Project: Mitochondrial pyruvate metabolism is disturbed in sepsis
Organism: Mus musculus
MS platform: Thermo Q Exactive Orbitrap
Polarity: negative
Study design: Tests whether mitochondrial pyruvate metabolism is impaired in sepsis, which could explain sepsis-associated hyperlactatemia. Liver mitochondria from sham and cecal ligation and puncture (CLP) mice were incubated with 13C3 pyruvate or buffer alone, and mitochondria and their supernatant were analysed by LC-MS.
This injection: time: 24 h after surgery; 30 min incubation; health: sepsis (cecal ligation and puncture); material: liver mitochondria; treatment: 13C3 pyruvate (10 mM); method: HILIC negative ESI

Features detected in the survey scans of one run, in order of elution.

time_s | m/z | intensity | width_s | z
65 | 485.002 | 3.3e6 | 10 | 1
65 | 731.010 | 2.6e6 | 9 | 1
65 | 838.039 | 2.0e6 | 8 | 2
65 | 1043.042 | 2.0e6 | 9 | 1
65 | 920.041 | 1.9e6 | 8 | 1
65 | 447.033 | 1.7e6 | 10 | 1
65 | 756.038 | 1.6e6 | 8 | 1
65 | 70.340 | 1.1e6 | 9 | -
65 | 79.451 | 9.8e5 | 9 | -
65 | 928.027 | 7.2e5 | 7 | -
65 | 1043.544 | 6.6e5 | 7 | 2
65 | 846.026 | 5.9e5 | 7 | 1
65 | 649.008 | 2.9e6 | 9 | 1
65 | 166.072 | 2.2e6 | 14 | 1
65 | 320.995 | 2.1e6 | 28 | -
65 | 143.021 | 1.8e6 | 33 | -
65 | 365.029 | 1.4e6 | 14 | 1
65 | 895.014 | 1.2e6 | 8 | 1
65 | 674.035 | 8.9e5 | 8 | 2
65 | 887.027 | 6.0e5 | 7 | 1
66 | 813.012 | 2.1e6 | 8 | 1
66 | 283.027 | 1.6e6 | 18 | 1
66 | 969.028 | 6.7e5 | 7 | -
67 | 145.098 | 1.2e6 | 14 | -
67 | 227.100 | 8.6e5 | 14 | -
67 | 702.025 | 5.1e5 | 13 | 1
67 | 216.134 | 4.9e5 | 9 | -
70 | 154.062 | 1.5e6 | 7 | 1
70 | 156.991 | 1.3e6 | 33 | -
71 | 299.004 | 1.1e6 | 22 | 1
71 | 236.064 | 6.0e5 | 9 | -
71 | 463.011 | 9.3e5 | 21 | 1
71 | 381.007 | 9.0e5 | 21 | 1
71 | 258.181 | 5.9e5 | 11 | 1
72 | 545.014 | 5.7e5 | 20 | -
73 | 217.002 | 2.1e6 | 25 | 1
73 | 94.030 | 1.2e6 | 48 | -
73 | 99.009 | 9.5e5 | 5 | -
75 | 192.087 | 6.1e5 | 29 | -
79 | 212.074 | 1.4e7 | 2 | -
80 | 99.009 | 1.0e6 | 7 | -
82 | 141.014 | 1.1e6 | 17 | -
83 | 212.074 | 1.4e7 | 5 | -
83 | 232.974 | 1.0e6 | 24 | -
83 | 99.009 | 7.8e5 | 3 | -
84 | 318.972 | 5.8e5 | 22 | -
86 | 317.975 | 3.1e6 | 25 | -
86 | 316.977 | 1.5e6 | 23 | 1
86 | 155.002 | 7.8e5 | 25 | -
88 | 212.074 | 1.5e7 | 11 | -
88 | 145.062 | 6.2e6 | 2 | -
88 | 320.032 | 6.8e5 | 3 | -
89 | 213.049 | 2.5e6 | 4 | -
89 | 480.122 | 1.6e6 | 4 | 1
89 | 268.040 | 1.6e6 | 4 | -
89 | 156.028 | 1.6e6 | 4 | -
89 | 350.042 | 1.2e6 | 4 | -
89 | 432.046 | 9.0e5 | 3 | -
89 | 295.051 | 8.3e5 | 4 | -
89 | 562.126 | 7.5e5 | 3 | 1
89 | 378.053 | 7.3e5 | 4 | -
89 | 377.053 | 5.2e5 | 4 | -
90 | 316.115 | 1.2e7 | 3 | 1
90 | 124.007 | 9.9e6 | 2 | 1
90 | 214.048 | 9.6e6 | 4 | 1
90 | 104.035 | 6.7e6 | 3 | 1
90 | 186.038 | 6.1e6 | 3 | 1
90 | 131.046 | 3.5e6 | 3 | 1
90 | 398.118 | 3.3e6 | 4 | 1
90 | 242.079 | 3.3e6 | 3 | 1
90 | 296.050 | 1.8e6 | 4 | 1
90 | 231.059 | 7.9e5 | 2 | -
90 | 302.099 | 6.6e5 | 3 | -
90 | 74.025 | 6.4e5 | 5 | -
90 | 361.136 | 6.3e5 | 2 | -
90 | 473.073 | 6.0e5 | 5 | -
90 | 227.064 | 7.9e6 | 4 | 1
90 | 309.066 | 2.3e6 | 4 | 1
90 | 202.083 | 1.6e6 | 3 | -
90 | 272.085 | 1.6e6 | 3 | -
90 | 175.072 | 1.3e6 | 5 | -
90 | 391.069 | 1.2e6 | 4 | 1
90 | 337.058 | 9.4e5 | 4 | -
90 | 313.111 | 8.1e5 | 3 | -
90 | 259.100 | 7.3e5 | 3 | -
90 | 402.163 | 6.8e5 | 3 | -
90 | 251.031 | 5.9e5 | 2 | -
90 | 218.074 | 5.5e5 | 3 | -
91 | 91.050 | 6.4e6 | 3 | -
91 | 173.053 | 5.2e6 | 3 | -
91 | 170.043 | 2.7e6 | 3 | -
91 | 206.010 | 2.5e6 | 3 | -
91 | 88.040 | 2.5e6 | 3 | -
91 | 127.051 | 1.5e6 | 4 | -
91 | 255.056 | 1.2e6 | 3 | -
91 | 288.012 | 9.8e5 | 3 | -
91 | 292.057 | 7.8e5 | 3 | -
91 | 419.061 | 6.3e5 | 4 | -
91 | 141.020 | 6.1e5 | 5 | -
91 | 212.124 | 5.8e5 | 3 | -
91 | 252.046 | 5.6e5 | 3 | -
91 | 370.015 | 5.5e5 | 3 | -
91 | 245.075 | 4.8e5 | 2 | -
91 | 118.051 | 8.5e6 | 3 | 1
91 | 200.054 | 6.0e6 | 3 | 1
91 | 186.100 | 3.7e6 | 3 | 1
91 | 216.098 | 2.7e6 | 3 | 1
91 | 246.120 | 2.1e6 | 3 | 1
91 | 282.056 | 1.4e6 | 3 | -
91 | 89.024 | 1.2e6 | 47 | -
91 | 191.067 | 9.8e5 | 3 | -
91 | 305.157 | 9.5e5 | 2 | -
91 | 286.101 | 8.2e5 | 3 | -
91 | 364.058 | 7.8e5 | 3 | -
91 | 259.104 | 6.3e5 | 3 | -
91 | 328.122 | 6.1e5 | 2 | -
91 | 332.167 | 5.8e5 | 3 | -
91 | 185.093 | 5.7e5 | 3 | -
91 | 232.090 | 4.8e5 | 2 | -
92 | 159.077 | 3.1e6 | 3 | -
92 | 179.056 | 2.4e6 | 6 | 1
92 | 232.093 | 9.8e5 | 3 | -
92 | 239.076 | 8.1e5 | 7 | -
92 | 241.080 | 7.4e5 | 2 | -
92 | 296.121 | 6.1e5 | 3 | -
92 | 124.066 | 6.0e5 | 3 | -
92 | 176.093 | 4.8e5 | 3 | -
93 | 274.140 | 1.7e6 | 3 | -
93 | 647.139 | 1.5e6 | 2 | -
93 | 189.088 | 1.1e6 | 3 | -
93 | 542.170 | 9.5e5 | 2 | -
93 | 99.009 | 8.7e5 | 8 | -
93 | 569.181 | 7.2e5 | 3 | -
93 | 587.118 | 7.0e5 | 2 | -
93 | 264.108 | 6.1e5 | 3 | -
93 | 515.169 | 5.7e5 | 3 | -
93 | 423.110 | 6.6e6 | 2 | 1
93 | 565.136 | 6.4e6 | 3 | 1
93 | 469.117 | 2.8e6 | 2 | 1
93 | 847.228 | 2.1e6 | 2 | -
93 | 505.114 | 1.5e6 | 3 | -
93 | 457.048 | 7.0e5 | 3 | -
93 | 499.106 | 5.6e5 | 2 | -
93 | 528.154 | 5.0e5 | 2 | -
94 | 460.165 | 8.4e6 | 11 | 1
94 | 487.177 | 4.4e6 | 15 | -
94 | 825.246 | 4.4e6 | 2 | 1
94 | 75.916 | 3.7e6 | 2 | -
94 | 433.165 | 2.1e6 | 10 | -
94 | 430.155 | 1.2e6 | 10 | -
94 | 458.046 | 1.1e6 | 3 | -
94 | 501.192 | 9.7e5 | 11 | 1
94 | 705.204 | 8.9e5 | 3 | -
94 | 531.204 | 8.5e5 | 9 | -
94 | 606.224 | 5.6e5 | 2 | -
94 | 433.118 | 1.1e6 | 7 | -
94 | 472.177 | 7.8e5 | 2 | -
94 | 517.187 | 7.6e5 | 11 | -
94 | 341.091 | 7.3e5 | 2 | -
94 | 1047.315 | 6.9e5 | 2 | -
94 | 496.177 | 5.3e5 | 4 | -
94 | 829.290 | 5.0e5 | 3 | -
94 | 658.232 | 4.9e5 | 4 | -
95 | 563.182 | 1.0e6 | 5 | -
95 | 845.273 | 8.1e5 | 9 | 1
96 | 456.170 | 1.1e6 | 3 | -
96 | 399.112 | 8.5e5 | 6 | -
96 | 445.154 | 7.8e5 | 10 | -
96 | 101.023 | 6.4e5 | 2 | -
96 | 405.136 | 5.7e5 | 6 | -
96 | 413.127 | 5.2e5 | 4 | -
96 | 464.140 | 5.1e5 | 7 | -
96 | 729.228 | 3.1e6 | 7 | 1
96 | 684.197 | 2.8e6 | 5 | 1
96 | 170.808 | 1.4e6 | 7 | -
96 | 429.123 | 1.1e6 | 9 | 1
96 | 113.930 | 1.0e6 | 5 | -
96 | 76.250 | 6.8e5 | 5 | -
96 | 429.160 | 6.2e5 | 9 | -
96 | 441.123 | 5.3e5 | 7 | -
97 | 82.585 | 4.5e6 | 5 | -
97 | 76.139 | 3.4e6 | 5 | -
97 | 388.107 | 2.9e6 | 7 | 1
97 | 432.133 | 2.9e6 | 9 | 1
97 | 119.034 | 2.6e6 | 3 | 1
97 | 71.013 | 2.1e6 | 3 | -
97 | 402.142 | 1.3e6 | 3 | -
97 | 384.112 | 1.2e6 | 8 | -
97 | 681.208 | 1.1e6 | 6 | 1
97 | 82.697 | 1.1e6 | 5 | -
97 | 113.023 | 1.1e6 | 5 | -
97 | 100.284 | 9.6e5 | 13 | -
97 | 719.199 | 7.3e5 | 20 | -
97 | 378.087 | 6.0e5 | 18 | -
97 | 415.108 | 5.7e5 | 9 | -
97 | 128.586 | 5.2e5 | 7 | -
97 | 682.749 | 5.2e5 | 7 | -
98 | 89.023 | 6.0e6 | 4 | -
98 | 417.123 | 3.2e6 | 9 | 1
98 | 443.138 | 8.4e5 | 9 | -
